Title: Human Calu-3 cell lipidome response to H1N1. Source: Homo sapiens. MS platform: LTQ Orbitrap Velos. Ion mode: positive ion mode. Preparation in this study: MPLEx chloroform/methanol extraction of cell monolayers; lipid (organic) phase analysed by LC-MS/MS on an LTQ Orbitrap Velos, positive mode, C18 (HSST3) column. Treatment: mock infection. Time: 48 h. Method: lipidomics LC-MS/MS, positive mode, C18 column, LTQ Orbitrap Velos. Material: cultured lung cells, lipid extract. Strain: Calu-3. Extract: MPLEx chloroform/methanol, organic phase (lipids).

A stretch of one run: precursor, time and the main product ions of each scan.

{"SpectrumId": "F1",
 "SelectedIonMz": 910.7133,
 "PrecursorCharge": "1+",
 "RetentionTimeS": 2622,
 "mz": [283.0186,284.0229,628.5358,184.0731,650.5185,396.1080,108.1038,872.6519,422.7936,95.0859,284.7803,246.0169,321.7055,860.0438],
 "intensity": [1.00,0.17,0.16,0.11,0.09,0.04,0.03,0.03,0.03,0.03,0.03,0.03,0.03,0.03]}

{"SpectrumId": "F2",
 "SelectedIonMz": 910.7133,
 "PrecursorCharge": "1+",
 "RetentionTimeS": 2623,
 "mz": [650.5938,282.9634,628.6517,649.5438,651.7246,668.6603,283.9073,627.5608,892.8564,547.3763,893.6771,874.6086,620.2413,854.5157],
 "intensity": [1.00,0.47,0.21,0.17,0.09,0.07,0.06,0.04,0.03,0.03,0.03,0.02,0.02,0.02]}

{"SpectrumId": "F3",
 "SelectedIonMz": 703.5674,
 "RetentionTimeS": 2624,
 "mz": [183.9740,395.1755,519.0911,659.5181,644.7079,447.3550,510.5013,685.6475,616.5134,643.6022,690.3422,405.3078,672.9852,667.5897],
 "intensity": [1.00,0.60,0.57,0.53,0.45,0.43,0.43,0.37,0.34,0.28,0.26,0.25,0.24,0.22]}

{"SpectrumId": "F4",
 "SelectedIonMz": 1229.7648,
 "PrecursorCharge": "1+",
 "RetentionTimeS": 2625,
 "mz": [1211.9716,863.6614,1041.6561,1026.8151,1169.9084,595.5302,769.8967,1008.7158,1172.1918,1172.9790,905.0380,973.5978,607.4590,976.3066],
 "intensity": [1.00,0.35,0.24,0.24,0.24,0.22,0.19,0.18,0.17,0.16,0.15,0.15,0.15,0.14]}

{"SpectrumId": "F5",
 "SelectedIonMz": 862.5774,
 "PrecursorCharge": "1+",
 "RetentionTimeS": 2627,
 "mz": [844.6666,580.2502,506.1999,520.6261,524.2490,761.6023,558.2636,775.5903,807.5819,606.4031,700.7732,677.7032,818.7877,238.0164],
 "intensity": [1.00,0.32,0.27,0.26,0.21,0.20,0.20,0.19,0.14,0.14,0.14,0.12,0.11,0.11]}

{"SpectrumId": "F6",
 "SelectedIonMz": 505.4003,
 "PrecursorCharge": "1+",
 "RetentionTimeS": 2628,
 "mz": [446.3407,487.3928,488.5953,307.2805,469.3625,473.5167,259.0427,435.4739,429.2418,223.1968,427.4087,112.9303,416.0273,419.4398],
 "intensity": [1.00,0.81,0.75,0.71,0.53,0.44,0.29,0.29,0.25,0.24,0.21,0.19,0.17,0.13]}

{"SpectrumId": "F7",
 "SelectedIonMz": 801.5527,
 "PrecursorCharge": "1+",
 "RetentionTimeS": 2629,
 "mz": [184.0197,783.6837,219.1913,703.7350,460.4199,185.0352,462.4351,742.7179,742.0667,459.4574,784.6101,527.2203,725.3696,618.5886],
 "intensity": [1.00,0.89,0.59,0.50,0.50,0.47,0.30,0.30,0.25,0.21,0.20,0.19,0.16,0.15]}

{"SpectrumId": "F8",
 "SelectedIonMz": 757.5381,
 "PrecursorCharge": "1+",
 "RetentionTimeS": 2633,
 "mz": [184.0731,339.2888,155.0104,185.0766,265.2513,299.0611,359.0285,225.0439,186.0793,135.1163,149.0443,604.8123,169.0049,291.1007],
 "intensity": [1.00,0.68,0.35,0.11,0.09,0.08,0.06,0.06,0.05,0.05,0.04,0.04,0.04,0.03]}

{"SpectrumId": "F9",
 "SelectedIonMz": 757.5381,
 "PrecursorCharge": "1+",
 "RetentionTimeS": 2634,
 "mz": [339.3289,739.7064,697.5308,683.7256,184.1037,419.3065,579.1394,607.6801,738.9176,305.1966,573.9156,265.2541,177.1982,684.5664],
 "intensity": [1.00,0.80,0.16,0.11,0.10,0.08,0.07,0.07,0.06,0.05,0.04,0.04,0.04,0.03]}

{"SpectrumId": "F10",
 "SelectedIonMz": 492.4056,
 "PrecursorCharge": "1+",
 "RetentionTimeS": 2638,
 "mz": [474.5703,264.2473,492.4117,462.5059,236.2202,342.3081,476.1176,386.3528,200.1900,447.3907,484.2353,269.3022,201.2511,432.1590],
 "intensity": [1.00,0.83,0.74,0.25,0.19,0.06,0.05,0.03,0.03,0.03,0.03,0.03,0.03,0.02]}

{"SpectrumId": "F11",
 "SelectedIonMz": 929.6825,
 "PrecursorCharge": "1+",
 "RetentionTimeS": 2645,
 "mz": [483.4856,911.6265,469.4329,844.6503,910.7217,921.1255,746.3047,522.2032,573.3097,799.8245,886.7108,869.5437,482.7107,287.0915],
 "intensity": [1.00,0.75,0.72,0.68,0.45,0.44,0.44,0.40,0.37,0.36,0.35,0.34,0.33,0.32]}

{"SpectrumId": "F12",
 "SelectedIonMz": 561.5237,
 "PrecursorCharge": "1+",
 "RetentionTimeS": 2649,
 "mz": [543.5249,281.3037,544.4877,321.3781,155.1948,263.2990,237.1256,175.1721,526.4410,429.4367,501.4507,165.1949,552.9799,525.4579],
 "intensity": [1.00,0.74,0.36,0.34,0.24,0.23,0.15,0.14,0.14,0.13,0.12,0.11,0.10,0.09]}

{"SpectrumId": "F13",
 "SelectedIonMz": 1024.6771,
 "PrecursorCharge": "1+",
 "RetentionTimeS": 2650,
 "mz": [1006.7139,520.3652,862.6929,538.6846,537.5475,1007.8750,463.3083,861.6105,797.5499,518.5852,264.1819,844.5238,905.5575,700.7336],
 "intensity": [1.00,0.29,0.19,0.17,0.10,0.07,0.06,0.06,0.05,0.05,0.05,0.04,0.04,0.04]}

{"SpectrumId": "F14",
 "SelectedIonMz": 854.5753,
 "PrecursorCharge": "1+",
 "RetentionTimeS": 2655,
 "mz": [767.5812,836.6162,824.5156,837.5293,646.5309,184.1206,819.5616,671.5459,822.4928,511.3115,735.9291,797.5175,838.3987,753.0602],
 "intensity": [1.00,0.84,0.59,0.40,0.29,0.24,0.23,0.22,0.22,0.21,0.18,0.18,0.17,0.17]}

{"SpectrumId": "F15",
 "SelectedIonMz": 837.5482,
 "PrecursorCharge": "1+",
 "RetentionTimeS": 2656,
 "mz": [819.7375,778.6569,652.6266,818.5797,499.2235,763.5155,480.2470,733.7106,796.4790,345.2096,653.4303,793.4095,342.1589,717.5267],
 "intensity": [1.00,0.58,0.40,0.20,0.18,0.16,0.14,0.12,0.12,0.11,0.11,0.11,0.10,0.10]}

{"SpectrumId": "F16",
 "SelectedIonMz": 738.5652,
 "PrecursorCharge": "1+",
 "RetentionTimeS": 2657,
 "mz": [603.5856,265.2686,303.2321,419.3496,475.3929,401.2632,155.0332,285.3148,210.9948,321.2821,457.3555,247.2544,323.3586,683.4703],
 "intensity": [1.00,0.47,0.45,0.27,0.24,0.24,0.17,0.17,0.14,0.14,0.14,0.13,0.06,0.05]}

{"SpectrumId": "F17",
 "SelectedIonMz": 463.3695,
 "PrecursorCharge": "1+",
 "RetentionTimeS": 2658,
 "mz": [156.1746,149.0230,157.1782,150.0266,184.0732,160.0397,224.9775,167.0341,151.0284,106.9062,304.1909,181.2278,120.0530,249.9853],
 "intensity": [1.00,0.89,0.60,0.44,0.30,0.13,0.11,0.11,0.09,0.07,0.07,0.07,0.07,0.07]}

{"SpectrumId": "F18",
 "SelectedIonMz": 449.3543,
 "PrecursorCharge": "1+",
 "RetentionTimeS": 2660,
 "mz": [290.2112,291.1712,141.0878,289.1967,142.1502,308.3000,393.1591,309.2384,143.1566,85.1044,431.3903,100.1188,150.0503,149.0052],
 "intensity": [1.00,0.90,0.44,0.33,0.28,0.16,0.16,0.09,0.09,0.09,0.08,0.06,0.05,0.04]}

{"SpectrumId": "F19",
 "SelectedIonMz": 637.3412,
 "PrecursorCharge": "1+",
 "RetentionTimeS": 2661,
 "mz": [581.2922,431.2055,375.1511,367.2258,311.1291,353.2253,525.3104,417.1657,619.4429,225.0812,385.2939,319.1099,593.6620,609.1000],
 "intensity": [1.00,0.62,0.20,0.06,0.04,0.04,0.02,0.02,0.02,0.02,0.02,0.02,0.02,0.01]}

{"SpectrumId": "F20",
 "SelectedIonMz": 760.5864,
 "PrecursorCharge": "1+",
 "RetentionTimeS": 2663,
 "mz": [575.5724,184.0422,619.6121,701.5663,742.6277,662.5627,505.2626,702.4603,699.6755,185.0636,606.7411],
 "intensity": [1.00,0.46,0.19,0.04,0.04,0.03,0.02,0.01,0.01,0.01,0.01]}

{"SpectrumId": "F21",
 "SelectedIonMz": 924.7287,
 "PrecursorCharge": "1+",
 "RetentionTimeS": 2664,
 "mz": [664.5552,906.6021,663.5079,665.5479,345.2590,507.1964,739.6655,371.2557,587.1911,358.3109,682.6144,706.6029,763.4894,907.7000],
 "intensity": [1.00,0.49,0.25,0.24,0.18,0.16,0.15,0.11,0.11,0.11,0.10,0.09,0.09,0.09]}

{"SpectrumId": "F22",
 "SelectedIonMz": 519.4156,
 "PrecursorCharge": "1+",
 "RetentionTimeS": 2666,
 "mz": [501.4633,502.3637,265.1460,477.3107,264.1887,412.0891,122.9946,415.0132,504.0008,296.2591,463.3348,204.0787,407.3745,510.5265],
 "intensity": [1.00,0.59,0.35,0.30,0.28,0.25,0.23,0.22,0.20,0.18,0.17,0.17,0.17,0.12]}

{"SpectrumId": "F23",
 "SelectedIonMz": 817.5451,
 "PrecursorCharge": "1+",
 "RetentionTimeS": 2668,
 "mz": [184.0731,219.1743,185.0764,409.3354,213.8591,705.7560,747.2713,262.8979,576.6200,93.1035,486.8784,253.1759,302.0504,172.8879],
 "intensity": [1.00,0.23,0.17,0.07,0.06,0.06,0.05,0.05,0.05,0.05,0.05,0.05,0.05,0.05]}

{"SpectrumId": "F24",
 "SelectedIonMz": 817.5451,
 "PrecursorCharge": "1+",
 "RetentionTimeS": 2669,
 "mz": [634.6593,729.0135,787.2378,719.6344,502.3525,757.8143,758.5332,714.7373,603.5471,605.7255,461.2536,476.4098,354.4323,184.0565],
 "intensity": [1.00,0.90,0.78,0.75,0.68,0.59,0.57,0.55,0.37,0.34,0.30,0.29,0.29,0.26]}

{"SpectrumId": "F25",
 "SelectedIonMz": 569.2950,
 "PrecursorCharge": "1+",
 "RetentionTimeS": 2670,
 "mz": [457.1685,401.1062,513.2312,345.0441],
 "intensity": [1.00,0.19,0.14,0.01]}

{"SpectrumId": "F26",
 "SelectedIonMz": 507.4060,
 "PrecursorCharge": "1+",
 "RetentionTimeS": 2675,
 "mz": [489.4960,251.2046,265.2783,432.3701,339.3589,471.1158,217.1961,282.0941,463.4839,404.3936,237.9431,395.0387,393.2801,280.9496],
 "intensity": [1.00,0.40,0.25,0.22,0.19,0.17,0.14,0.14,0.13,0.13,0.13,0.11,0.10,0.10]}

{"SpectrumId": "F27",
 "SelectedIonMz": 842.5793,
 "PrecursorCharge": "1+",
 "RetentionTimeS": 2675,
 "mz": [184.0729,283.0178,561.5255,639.0762,185.0804,162.8291,659.1381,295.9423,304.6706,332.9816,481.6759,215.8180,436.5011,98.8617],
 "intensity": [1.00,0.38,0.10,0.08,0.06,0.06,0.06,0.06,0.06,0.05,0.05,0.05,0.05,0.05]}

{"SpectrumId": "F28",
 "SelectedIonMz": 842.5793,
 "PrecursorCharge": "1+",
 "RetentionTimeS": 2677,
 "mz": [561.6464,283.0518,787.3549,825.5640,769.7631,562.3750,826.6603,726.5780,363.3919,373.0483,730.2129,799.6781,723.6842,483.3352],
 "intensity": [1.00,0.84,0.55,0.30,0.24,0.23,0.22,0.18,0.16,0.15,0.15,0.15,0.14,0.13]}

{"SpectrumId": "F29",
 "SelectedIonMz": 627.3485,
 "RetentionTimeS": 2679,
 "mz": [339.3625,371.3638,313.3646,345.3279,297.2208,265.3069,341.3549,215.1846,203.2230,133.1480,187.1516,201.1319,229.2663,239.2503],
 "intensity": [1.00,0.50,0.48,0.25,0.22,0.15,0.15,0.15,0.14,0.13,0.12,0.11,0.11,0.11]}

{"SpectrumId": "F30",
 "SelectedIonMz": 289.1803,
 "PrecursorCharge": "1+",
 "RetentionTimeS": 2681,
 "mz": [271.2935,228.2674,226.9393,272.3165,177.0613,243.2876,106.0610,205.1993,97.1342,186.0863,199.2087,215.1899,207.0533,245.3062],
 "intensity": [1.00,0.16,0.15,0.11,0.10,0.10,0.08,0.07,0.07,0.07,0.06,0.06,0.04,0.03]}

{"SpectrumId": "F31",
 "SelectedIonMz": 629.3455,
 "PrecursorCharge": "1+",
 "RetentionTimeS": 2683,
 "mz": [611.6046,172.8473,339.3314,612.5212,585.0536,372.2740,272.3211,593.5490,555.4972,241.2230,347.3371,315.2915,583.5674,317.0851],
 "intensity": [1.00,0.90,0.86,0.76,0.73,0.70,0.65,0.59,0.58,0.55,0.49,0.49,0.47,0.46]}

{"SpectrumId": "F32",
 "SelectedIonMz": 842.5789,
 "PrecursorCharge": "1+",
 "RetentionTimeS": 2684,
 "mz": [825.5879,824.6874,518.6737,586.2635,733.7819,750.3524,755.5133,643.5620,823.9458,360.9288,786.5245,184.1206,799.1433,470.5378],
 "intensity": [1.00,0.93,0.88,0.48,0.45,0.42,0.35,0.34,0.33,0.31,0.29,0.29,0.28,0.28]}

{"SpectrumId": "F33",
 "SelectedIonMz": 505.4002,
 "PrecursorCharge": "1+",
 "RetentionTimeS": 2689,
 "mz": [487.4300,431.3938,488.4248,469.3671,435.2188,423.3982,463.2374,155.1945,447.1819,445.4963,461.5634,490.5814,279.2033,295.2911],
 "intensity": [1.00,0.26,0.25,0.22,0.21,0.17,0.16,0.15,0.14,0.13,0.13,0.11,0.10,0.10]}

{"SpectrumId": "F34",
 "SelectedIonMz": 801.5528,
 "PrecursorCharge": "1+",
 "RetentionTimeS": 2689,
 "mz": [184.0111,783.6682,784.5684,462.1206,219.2414,742.5566,184.9777,409.1758,463.2009,660.4810,741.7233,616.5927,383.2568,545.2051],
 "intensity": [1.00,0.71,0.51,0.27,0.24,0.22,0.18,0.17,0.16,0.16,0.14,0.13,0.12,0.12]}

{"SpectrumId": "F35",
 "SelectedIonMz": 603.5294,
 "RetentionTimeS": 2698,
 "mz": [265.1844,321.2344,529.5576,342.3353,314.1820,247.2369,313.2489,341.3508,315.3349,343.3654,339.3530,149.1317,340.2643,323.3197],
 "intensity": [1.00,0.45,0.29,0.17,0.17,0.14,0.09,0.08,0.08,0.08,0.06,0.05,0.05,0.04]}

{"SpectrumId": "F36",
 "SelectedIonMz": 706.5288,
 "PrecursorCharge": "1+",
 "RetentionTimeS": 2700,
 "mz": [184.0265,185.0126,186.0138,688.7200,482.3849,166.0481],
 "intensity": [1.00,0.33,0.10,0.03,0.02,0.01]}

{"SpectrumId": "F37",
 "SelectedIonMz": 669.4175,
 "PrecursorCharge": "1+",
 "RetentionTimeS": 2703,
 "mz": [613.3521,545.5640,369.2253,625.9429,652.3231,651.5433,539.3224,557.2080,608.5835,569.5448,507.6188,317.2607,346.2679,329.2913],
 "intensity": [1.00,0.64,0.61,0.52,0.36,0.23,0.18,0.17,0.16,0.15,0.15,0.14,0.12,0.10]}

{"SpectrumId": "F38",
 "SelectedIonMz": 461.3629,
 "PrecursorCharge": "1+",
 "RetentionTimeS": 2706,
 "mz": [289.0827,303.0675,141.0986,155.0651,307.1432,321.1537,99.0618,148.9975,287.8346,167.0786,97.1338],
 "intensity": [1.00,0.56,0.50,0.39,0.34,0.27,0.18,0.06,0.04,0.03,0.01]}

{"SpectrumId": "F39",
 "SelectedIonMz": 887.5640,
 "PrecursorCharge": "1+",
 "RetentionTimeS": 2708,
 "mz": [283.0186,184.0730,284.0222,285.0243,828.5333,185.0763,854.8005,553.4849,265.0095,286.3141,627.6785,684.5447,598.3085,798.4596],
 "intensity": [1.00,0.54,0.29,0.19,0.10,0.09,0.08,0.08,0.07,0.07,0.07,0.07,0.06,0.06]}

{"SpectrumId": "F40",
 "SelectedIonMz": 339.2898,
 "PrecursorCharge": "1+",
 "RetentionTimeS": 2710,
 "mz": [265.2962,247.2628,135.1073,163.1304,121.1350,149.1892,181.1013,109.1210,165.1346,177.1663,137.0995,139.1166,321.2854,191.1230],
 "intensity": [1.00,0.84,0.21,0.18,0.16,0.12,0.11,0.11,0.11,0.10,0.10,0.08,0.07,0.07]}

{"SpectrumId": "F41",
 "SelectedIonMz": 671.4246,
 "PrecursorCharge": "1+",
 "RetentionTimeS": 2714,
 "mz": [612.4250,653.5889,184.1457,663.0681,654.4356,613.7079,547.3304,483.4687,573.7170,399.3951,638.8464,558.5292,412.4087,525.3862],
 "intensity": [1.00,0.74,0.17,0.14,0.11,0.10,0.10,0.09,0.08,0.08,0.07,0.07,0.07,0.06]}

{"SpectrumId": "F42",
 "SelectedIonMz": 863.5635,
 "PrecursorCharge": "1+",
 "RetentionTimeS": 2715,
 "mz": [845.8035,283.0811,285.0375,525.3933,579.7023,762.7520,601.6045,807.4642,491.5459,844.6901,580.6050,699.5377,678.5890,703.4396],
 "intensity": [1.00,0.35,0.31,0.30,0.22,0.20,0.19,0.18,0.17,0.17,0.17,0.15,0.15,0.14]}

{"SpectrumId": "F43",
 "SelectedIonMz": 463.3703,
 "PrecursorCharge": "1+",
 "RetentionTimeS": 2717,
 "mz": [445.5023,305.2182,291.2320,290.2290,142.1459,156.1789,304.2742,352.1838,295.0972,421.1869,184.1320,155.0907,361.3605,446.3982],
 "intensity": [1.00,0.84,0.77,0.55,0.50,0.46,0.38,0.36,0.29,0.26,0.26,0.25,0.25,0.24]}

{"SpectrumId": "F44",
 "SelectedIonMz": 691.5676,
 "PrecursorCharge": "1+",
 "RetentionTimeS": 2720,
 "mz": [184.0731,185.0767,186.0774,124.9998],
 "intensity": [1.00,0.28,0.12,0.02]}

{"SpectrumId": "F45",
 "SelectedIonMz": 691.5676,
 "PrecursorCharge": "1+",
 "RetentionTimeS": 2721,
 "mz": [183.9616,185.0574,673.7178,186.0923,674.6128,603.8481,609.9643,656.7214,648.4081,504.5439,567.6210,266.1687,579.3273,530.3887],
 "intensity": [1.00,0.34,0.24,0.08,0.07,0.05,0.04,0.04,0.04,0.03,0.03,0.03,0.03,0.02]}

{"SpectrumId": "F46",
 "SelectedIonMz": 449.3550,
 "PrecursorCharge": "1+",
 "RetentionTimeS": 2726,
 "mz": [149.0231,150.0266,151.0278,449.3549,99.0271,260.9911,147.1170,271.9112,152.1639,422.7774,436.6700,179.8801,109.0983],
 "intensity": [1.00,0.66,0.19,0.12,0.12,0.12,0.08,0.06,0.06,0.06,0.05,0.05,0.05]}

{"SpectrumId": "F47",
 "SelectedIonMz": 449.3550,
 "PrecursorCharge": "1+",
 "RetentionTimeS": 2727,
 "mz": [291.1767,431.3718,290.2047,393.1623,141.1499,309.1560,332.1544,361.1966,370.1702,159.1685,421.2564,289.3483,349.1945,149.1132],
 "intensity": [1.00,0.87,0.78,0.75,0.56,0.52,0.41,0.36,0.36,0.32,0.27,0.25,0.24,0.23]}

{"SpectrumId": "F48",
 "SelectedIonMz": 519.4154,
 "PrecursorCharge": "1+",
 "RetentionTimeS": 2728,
 "mz": [501.5445,510.7700,393.2891,197.0102,500.4729,355.3765,463.4733,257.8042,392.3513,476.8245,263.2759,461.3928,280.9365,459.3448],
 "intensity": [1.00,0.20,0.19,0.17,0.15,0.13,0.13,0.11,0.11,0.11,0.10,0.08,0.07,0.06]}

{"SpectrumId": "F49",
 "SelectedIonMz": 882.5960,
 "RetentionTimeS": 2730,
 "mz": [286.9080,577.5698,288.0680,864.5023,184.0781,823.9762,697.7861,720.7231,873.3629,847.3313,603.7776,627.9863,724.3840,584.4806],
 "intensity": [1.00,0.43,0.22,0.16,0.12,0.11,0.10,0.09,0.07,0.07,0.06,0.06,0.06,0.06]}

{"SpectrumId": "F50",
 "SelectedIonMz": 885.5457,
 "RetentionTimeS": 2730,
 "mz": [282.9572,625.5754,603.5721,643.5893,265.0789,867.5825,621.4510,184.0417,441.3757,203.0813,723.5873,283.8071],
 "intensity": [1.00,0.55,0.41,0.06,0.02,0.02,0.02,0.02,0.02,0.02,0.01,0.01]}

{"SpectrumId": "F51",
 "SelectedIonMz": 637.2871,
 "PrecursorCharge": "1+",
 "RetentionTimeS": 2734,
 "mz": [581.2537,450.1877,449.1888,525.1984,526.2171,370.1819,393.0984,257.0710,582.2502,367.1169,394.1182,338.1655,258.1076,369.2411],
 "intensity": [1.00,0.17,0.14,0.04,0.03,0.03,0.02,0.02,0.02,0.01,0.01,0.01,0.01,0.01]}

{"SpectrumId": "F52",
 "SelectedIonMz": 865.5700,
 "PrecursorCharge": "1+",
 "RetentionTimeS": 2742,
 "mz": [847.6013,605.6877,788.5723,617.8096,849.6475,784.6022,840.8966,659.7375,767.8202,609.6519,604.6353,777.3236,819.8136,575.4937],
 "intensity": [1.00,0.13,0.11,0.08,0.08,0.08,0.07,0.07,0.07,0.07,0.07,0.05,0.05,0.05]}

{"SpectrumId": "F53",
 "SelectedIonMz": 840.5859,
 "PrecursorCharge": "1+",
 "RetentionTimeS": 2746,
 "mz": [717.4341,812.8855,822.4073,347.2687,281.1682,558.4976,542.2610,811.0847,784.7186,530.1639,778.6552,817.5400,796.5420,348.3345],
 "intensity": [1.00,0.81,0.75,0.63,0.50,0.48,0.37,0.33,0.33,0.33,0.26,0.24,0.19,0.17]}

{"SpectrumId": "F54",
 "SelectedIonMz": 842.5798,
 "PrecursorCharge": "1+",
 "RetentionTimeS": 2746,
 "mz": [824.6458,184.0015,783.4692,657.7736,807.4980,518.5457,294.2415,558.5347,342.1803,768.7639,691.2812,784.6188,251.2224,471.5205],
 "intensity": [1.00,0.73,0.71,0.50,0.48,0.40,0.36,0.36,0.33,0.33,0.29,0.28,0.28,0.27]}

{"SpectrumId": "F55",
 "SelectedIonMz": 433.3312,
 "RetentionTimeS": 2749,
 "mz": [98.9842,210.9499,208.9529,320.9188,149.0233,322.9162,212.9472,172.9781],
 "intensity": [1.00,0.28,0.20,0.04,0.03,0.03,0.02,0.01]}

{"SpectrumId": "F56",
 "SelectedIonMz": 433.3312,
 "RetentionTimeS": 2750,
 "mz": [322.9327,415.3869,320.8916,324.0776,321.8876,373.2434,307.2656,377.1367,210.8905,320.0346,397.0376,189.0873,343.1021,166.8745],
 "intensity": [1.00,0.95,0.69,0.30,0.29,0.26,0.24,0.16,0.13,0.13,0.11,0.11,0.10,0.09]}

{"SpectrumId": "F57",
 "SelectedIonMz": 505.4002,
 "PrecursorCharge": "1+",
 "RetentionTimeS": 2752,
 "mz": [487.3041,488.1150,225.1018,467.5692,356.1293,351.0982,352.1808,420.1957,484.0431,177.1307,368.6865,298.0444,224.2480,344.2681],
 "intensity": [1.00,0.56,0.28,0.24,0.23,0.21,0.20,0.17,0.16,0.16,0.15,0.15,0.13,0.13]}

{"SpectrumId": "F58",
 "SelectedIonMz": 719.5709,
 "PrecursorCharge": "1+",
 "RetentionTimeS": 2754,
 "mz": [183.9969,701.6499,702.6830,185.0189,660.6296,679.4152,661.7490,678.5002],
 "intensity": [1.00,0.10,0.10,0.03,0.03,0.02,0.02,0.01]}

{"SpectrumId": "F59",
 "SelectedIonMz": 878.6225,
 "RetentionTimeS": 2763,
 "mz": [618.7010,861.4558,860.6152,819.9453,864.5786,452.2797,835.6731,746.6188,660.3667,687.3556,672.2832,440.9980,846.5187,840.0614],
 "intensity": [1.00,0.16,0.13,0.09,0.09,0.09,0.08,0.08,0.07,0.07,0.06,0.06,0.06,0.06]}

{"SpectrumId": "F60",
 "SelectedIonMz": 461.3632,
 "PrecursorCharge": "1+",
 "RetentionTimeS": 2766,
 "mz": [303.0864,289.0492,155.0426,141.0815,99.0732,307.1475,321.2147,149.0115,275.0352,405.3688],
 "intensity": [1.00,0.93,0.60,0.57,0.27,0.24,0.19,0.05,0.01,0.01]}

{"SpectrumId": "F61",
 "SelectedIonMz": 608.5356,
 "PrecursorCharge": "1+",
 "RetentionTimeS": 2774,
 "mz": [591.5282,590.3712,578.5294,463.4428,552.5126,586.8919,550.6758,572.5234,298.8658,532.3632,266.2972,452.4117,310.1369,507.4985],
 "intensity": [1.00,0.72,0.15,0.13,0.12,0.10,0.09,0.09,0.09,0.09,0.08,0.08,0.08,0.07]}

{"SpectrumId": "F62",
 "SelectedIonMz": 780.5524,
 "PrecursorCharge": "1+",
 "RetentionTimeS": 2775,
 "mz": [183.9894,221.9749,679.4312,541.5725,603.3849,553.3608,298.1392,766.3464,378.4503,597.3942,666.6233,559.7546,630.2650],
 "intensity": [1.00,0.20,0.10,0.10,0.08,0.06,0.06,0.05,0.04,0.03,0.03,0.02,0.02]}

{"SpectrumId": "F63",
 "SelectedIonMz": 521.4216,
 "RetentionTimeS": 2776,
 "mz": [265.2715,264.2681,283.2823,282.2787,252.2681,253.2716,503.5005,256.2634,95.0856,109.1011,257.2672,121.1012,97.1009,135.1167],
 "intensity": [1.00,0.97,0.22,0.18,0.13,0.12,0.03,0.03,0.02,0.02,0.02,0.02,0.01,0.01]}

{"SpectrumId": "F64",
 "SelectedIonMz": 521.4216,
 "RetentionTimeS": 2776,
 "mz": [503.5751,265.2681,264.2870,491.6774,282.3496,283.3483,491.0519,502.6603,285.2382,504.6538,247.2465,377.4437],
 "intensity": [1.00,0.61,0.51,0.13,0.06,0.06,0.03,0.02,0.02,0.01,0.01,0.01]}

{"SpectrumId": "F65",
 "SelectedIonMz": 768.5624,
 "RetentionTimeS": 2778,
 "mz": [768.5723,184.1203,710.4302,728.4677,750.5345,408.3562,607.1860,477.2887,743.9175,478.3407,209.1512,444.4478,427.4159,709.6038],
 "intensity": [1.00,0.53,0.17,0.15,0.15,0.14,0.13,0.11,0.11,0.10,0.09,0.09,0.08,0.07]}

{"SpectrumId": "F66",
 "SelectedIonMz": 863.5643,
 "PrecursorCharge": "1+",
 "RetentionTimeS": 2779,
 "mz": [803.8602,538.7257,539.6724,845.8060,427.1001,520.7650,787.9104,537.6064,584.4594,524.3689,603.7033,801.6763,519.7829,499.3253],
 "intensity": [1.00,0.88,0.78,0.68,0.64,0.56,0.46,0.45,0.28,0.28,0.24,0.21,0.16,0.10]}

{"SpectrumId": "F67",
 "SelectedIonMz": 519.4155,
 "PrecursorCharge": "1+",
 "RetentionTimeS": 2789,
 "mz": [501.3333,502.3897,463.2758,168.9533,241.1230,193.1163,184.0913,284.1028,233.1427,393.2938,504.2126,487.1724,459.2278,502.9904],
 "intensity": [1.00,0.34,0.28,0.23,0.20,0.19,0.19,0.18,0.17,0.15,0.15,0.14,0.13,0.13]}

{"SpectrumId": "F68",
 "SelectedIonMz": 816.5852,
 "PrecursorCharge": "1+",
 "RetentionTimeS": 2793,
 "mz": [798.8132,184.1145,508.5335,745.3932,729.4435,258.1238,667.8054,279.2363,799.7310,324.2506,601.0569,634.4749,565.0872,759.5690],
 "intensity": [1.00,0.67,0.35,0.29,0.24,0.20,0.18,0.17,0.16,0.16,0.14,0.12,0.12,0.08]}

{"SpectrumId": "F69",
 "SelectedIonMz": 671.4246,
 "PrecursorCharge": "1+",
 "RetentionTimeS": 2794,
 "mz": [612.5189,653.5406,654.4112,373.1113,184.0449,613.3943,571.5035,409.4556,627.7114,375.2458,311.3626,245.2857,385.3692,570.4686],
 "intensity": [1.00,0.90,0.65,0.59,0.51,0.44,0.43,0.38,0.37,0.37,0.33,0.31,0.30,0.26]}

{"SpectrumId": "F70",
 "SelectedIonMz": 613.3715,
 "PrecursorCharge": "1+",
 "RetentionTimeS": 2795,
 "mz": [501.2455,500.2427,445.1834,444.1804,557.3079,499.2403,443.1771,556.3052,388.1171,389.1206],
 "intensity": [1.00,0.48,0.18,0.16,0.12,0.06,0.03,0.03,0.02,0.01]}

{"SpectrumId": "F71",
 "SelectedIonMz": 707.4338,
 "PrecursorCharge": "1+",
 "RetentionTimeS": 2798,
 "mz": [184.0729,185.0765,186.0772,97.0760,187.0812,124.9994,135.9243,442.1319,260.7578,614.7581,291.8335],
 "intensity": [1.00,0.26,0.18,0.17,0.02,0.02,0.01,0.01,0.01,0.01,0.01]}

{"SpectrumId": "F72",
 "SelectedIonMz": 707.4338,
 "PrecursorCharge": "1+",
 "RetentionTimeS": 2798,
 "mz": [184.1270,689.9592,690.7039,691.4788,526.4872,674.4386,587.4738,311.2426,576.3618,502.3037,520.3380,331.1857,609.8417,562.5947],
 "intensity": [1.00,0.84,0.56,0.45,0.35,0.33,0.29,0.26,0.25,0.23,0.22,0.21,0.19,0.19]}

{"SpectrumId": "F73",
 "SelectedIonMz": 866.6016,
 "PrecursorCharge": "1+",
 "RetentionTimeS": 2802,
 "mz": [258.0481,765.7334,609.6033,848.7325,847.9252,350.3815,765.0863,820.6173,184.0131,653.5531,450.3830,851.4554,749.4937,535.4269],
 "intensity": [1.00,0.71,0.68,0.52,0.37,0.35,0.32,0.31,0.22,0.21,0.16,0.15,0.13,0.13]}

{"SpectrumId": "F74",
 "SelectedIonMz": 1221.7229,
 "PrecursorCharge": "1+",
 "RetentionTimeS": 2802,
 "mz": [1204.1614,1204.9852,347.9160,611.7117,555.3674,1135.2439],
 "intensity": [1.00,0.96,0.58,0.34,0.14,0.14]}

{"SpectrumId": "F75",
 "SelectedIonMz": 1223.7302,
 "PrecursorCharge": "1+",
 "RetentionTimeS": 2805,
 "mz": [612.4969,613.4877,556.4077,611.5401,500.4299,557.4375,501.3507,499.2002,555.3713,1020.8091,893.8162,389.0865,858.5834,1148.1616],
 "intensity": [1.00,0.36,0.35,0.31,0.26,0.13,0.08,0.08,0.08,0.07,0.05,0.05,0.05,0.04]}

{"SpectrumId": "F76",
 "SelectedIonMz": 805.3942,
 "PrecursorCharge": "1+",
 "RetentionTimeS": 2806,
 "mz": [184.0730,195.0357,185.0767,116.9682,125.0000,499.2234],
 "intensity": [1.00,0.24,0.12,0.06,0.02,0.02]}

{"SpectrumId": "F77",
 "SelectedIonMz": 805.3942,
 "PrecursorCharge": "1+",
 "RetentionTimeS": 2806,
 "mz": [707.7461,184.1620,439.3604,762.7737,361.3562,708.6038,769.9432,704.4657,790.4448,195.2476,385.2287,646.6232],
 "intensity": [1.00,0.96,0.95,0.83,0.79,0.78,0.60,0.54,0.48,0.45,0.35,0.15]}

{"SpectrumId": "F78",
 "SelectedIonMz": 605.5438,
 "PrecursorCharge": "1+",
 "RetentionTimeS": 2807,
 "mz": [265.2366,320.2545,321.2867,266.2452,264.1941,267.2921,247.1533,319.3035,263.2261,531.5100,530.5239,549.6274,268.3112,137.1136],
 "intensity": [1.00,0.56,0.48,0.45,0.41,0.40,0.36,0.32,0.30,0.20,0.18,0.13,0.13,0.13]}

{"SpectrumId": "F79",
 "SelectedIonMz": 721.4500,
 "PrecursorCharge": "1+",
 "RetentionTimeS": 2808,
 "mz": [183.9921,536.5461,185.0813,703.6523,704.7245,341.4065,663.6329,623.6379,606.5166,535.7644,362.2677,611.3850,461.4014,479.4005],
 "intensity": [1.00,0.39,0.17,0.13,0.12,0.06,0.06,0.05,0.04,0.04,0.04,0.03,0.03,0.03]}

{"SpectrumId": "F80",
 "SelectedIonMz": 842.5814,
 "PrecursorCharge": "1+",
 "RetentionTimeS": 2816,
 "mz": [578.3261,783.7250,814.3347,753.0688,825.5299,691.3464,658.4323,503.2130,392.1509],
 "intensity": [1.00,0.80,0.70,0.51,0.47,0.41,0.35,0.28,0.19]}

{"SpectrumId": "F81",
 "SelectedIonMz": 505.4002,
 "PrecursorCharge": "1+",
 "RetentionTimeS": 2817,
 "mz": [487.4576,489.4178,497.1657,443.4117,361.3477,269.3077,441.8426,374.3040,284.8994,335.2717,448.1158,460.2493,411.4989,351.2108],
 "intensity": [1.00,0.37,0.25,0.24,0.24,0.23,0.21,0.18,0.14,0.14,0.13,0.12,0.09,0.08]}

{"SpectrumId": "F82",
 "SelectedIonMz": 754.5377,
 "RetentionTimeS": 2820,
 "mz": [184.0037,694.4760,695.5240,754.5427,570.5065,736.6885,693.5468,571.5833,185.0517,696.5677,737.6206,735.9908,613.6311,673.4569],
 "intensity": [1.00,0.22,0.18,0.08,0.04,0.04,0.03,0.03,0.03,0.02,0.02,0.02,0.02,0.02]}

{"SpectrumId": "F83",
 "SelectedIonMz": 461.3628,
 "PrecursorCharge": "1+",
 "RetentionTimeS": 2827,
 "mz": [289.1411,303.1467,141.0543,155.1134,307.1728,321.2944,99.0458,148.9518,113.1379,443.4570],
 "intensity": [1.00,0.73,0.43,0.38,0.17,0.15,0.13,0.10,0.04,0.03]}

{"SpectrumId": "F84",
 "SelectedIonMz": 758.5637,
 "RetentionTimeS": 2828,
 "mz": [183.9810,184.9879,617.6254,186.0002,699.5941,503.2134,740.6302,281.0314,502.3229,341.0626,429.1966],
 "intensity": [1.00,0.20,0.12,0.07,0.07,0.04,0.03,0.02,0.01,0.01,0.01]}

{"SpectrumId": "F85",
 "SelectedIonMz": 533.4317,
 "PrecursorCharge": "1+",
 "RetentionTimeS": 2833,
 "mz": [379.3975,425.8390,309.2722,469.4007,133.1789,398.9289,491.3802,249.3106,498.1737,338.1980,231.0807,378.4303,515.7295,500.6124],
 "intensity": [1.00,0.63,0.51,0.46,0.37,0.30,0.29,0.29,0.27,0.26,0.24,0.23,0.21,0.19]}

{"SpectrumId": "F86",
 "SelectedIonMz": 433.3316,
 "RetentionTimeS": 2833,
 "mz": [98.9842,210.9498,208.9529,320.9184,212.9466,322.9162,149.0232,100.9882,172.9766],
 "intensity": [1.00,0.27,0.20,0.04,0.03,0.03,0.02,0.01,0.01]}

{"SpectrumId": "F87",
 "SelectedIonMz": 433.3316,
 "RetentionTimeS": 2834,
 "mz": [320.9997,322.9089,345.1667,318.9348,209.0661,321.8331,323.9357,289.0831,415.6698,347.2139,211.0247,391.1876,293.1341,416.3207],
 "intensity": [1.00,0.82,0.20,0.18,0.14,0.08,0.08,0.07,0.07,0.07,0.06,0.06,0.06,0.06]}

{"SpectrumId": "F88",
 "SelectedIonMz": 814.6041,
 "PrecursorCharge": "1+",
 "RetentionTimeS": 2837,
 "mz": [184.0607,796.7103,596.6509,716.5797,755.6044,306.0106,727.3579,675.6047,532.2953,642.6030,684.5331,457.2428,783.5454,340.2679],
 "intensity": [1.00,0.92,0.77,0.58,0.47,0.34,0.34,0.33,0.33,0.30,0.28,0.28,0.23,0.22]}

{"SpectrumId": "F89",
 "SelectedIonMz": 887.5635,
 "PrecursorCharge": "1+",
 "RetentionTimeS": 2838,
 "mz": [283.0184,284.0221,184.0732,605.5431,285.0233,341.3045,825.0576,343.2605,627.5272,294.3190,365.0856,820.3016,453.6962,585.6993],
 "intensity": [1.00,0.38,0.30,0.21,0.18,0.16,0.07,0.07,0.07,0.07,0.06,0.06,0.06,0.06]}

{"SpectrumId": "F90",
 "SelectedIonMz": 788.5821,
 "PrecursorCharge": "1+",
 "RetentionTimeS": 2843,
 "mz": [183.9894,690.6420,603.5924,732.7040,506.1630,770.7582,729.8070,608.7291,744.3147,504.4068,505.2123,644.7124,349.1852,448.2800],
 "intensity": [1.00,0.61,0.29,0.27,0.26,0.24,0.19,0.19,0.17,0.14,0.12,0.10,0.10,0.09]}

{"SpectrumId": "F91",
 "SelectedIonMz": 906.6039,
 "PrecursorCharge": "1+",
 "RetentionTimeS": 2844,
 "mz": [287.0040,889.6979,888.5659,628.4691,429.0229,848.7947,847.7700,355.0648,873.5767,830.9663,843.7244,819.3854,647.6230,724.2920],
 "intensity": [1.00,0.44,0.34,0.33,0.27,0.26,0.25,0.21,0.13,0.13,0.12,0.11,0.10,0.10]}
